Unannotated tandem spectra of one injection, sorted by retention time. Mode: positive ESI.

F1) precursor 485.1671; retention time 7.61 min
211.0325:45 270.2415:54 275.1048:45 326.9820:46 419.7591:42 447.3472:42 460.1981:48 482.2665:64 483.2708:100 483.4619:46

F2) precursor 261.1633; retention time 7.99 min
180.9881:49 187.0672:45 198.7684:44 201.0869:44 222.2023:34 226.1560:39 259.0444:51 259.0780:100 259.1114:30 259.1531:50

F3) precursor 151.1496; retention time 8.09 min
63.9036:7 89.9402:7 104.0496:8 107.0673:7 120.0790:13 133.0069:9 134.0972:37 134.9555:10 135.1038:100 136.1057:15

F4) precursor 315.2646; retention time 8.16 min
111.1225:100 125.0514:89 143.0635:87 158.9505:85 189.0897:91 200.8588:89 249.9060:87 255.1807:89 277.2049:98 277.9243:96

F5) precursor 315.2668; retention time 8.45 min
107.0815:24 139.1156:30 155.1071:30 190.0259:36 219.8911:28 230.1199:32 247.1255:28 252.9277:25 298.9787:25 313.2111:100

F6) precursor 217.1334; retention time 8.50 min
109.0133:49 170.2164:37 215.0871:47 215.1233:100

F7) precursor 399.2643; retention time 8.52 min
173.0790:100 260.9299:95 269.8673:91 307.8689:85 331.2144:89 353.0759:87 357.1471:100 358.2021:87 379.7935:84 381.1443:87

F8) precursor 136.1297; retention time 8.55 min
106.0601:16 107.0728:23 117.9573:21 119.9605:21 121.0880:100 121.1588:22 122.0878:15 134.0915:20 134.1191:27

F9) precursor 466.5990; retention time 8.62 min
157.0469:58 216.0194:65 258.8870:53 283.1794:53 328.9407:50 359.2049:50 395.9116:53 401.0199:70 463.2818:55 464.2795:100

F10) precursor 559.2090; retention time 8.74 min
188.1088:78 283.9742:62 301.2050:62 355.8681:60 424.8977:100 529.3148:63 529.8140:68 548.5559:62 556.5677:63 557.4037:85

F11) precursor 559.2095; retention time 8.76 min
201.1154:45 214.1228:50 281.0007:43 288.9164:100 301.2232:61 356.9279:42 424.8874:61 522.8015:65 555.5751:48 557.3312:55

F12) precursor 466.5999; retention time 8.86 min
103.0358:77 158.9631:70 242.2792:70 243.9391:80 384.3331:78 424.8760:88 428.2461:87 456.2047:70 463.7588:100 464.2775:78

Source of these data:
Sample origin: Cyanobacteria
Acquired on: maXis
Study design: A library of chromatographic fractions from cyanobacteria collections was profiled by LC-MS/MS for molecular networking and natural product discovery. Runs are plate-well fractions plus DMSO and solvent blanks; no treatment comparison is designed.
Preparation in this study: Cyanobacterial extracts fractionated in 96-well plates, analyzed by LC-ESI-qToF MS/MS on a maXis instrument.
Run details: method: LC-ESI-qToF MS/MS, maXis
Title: Cyanobacteria
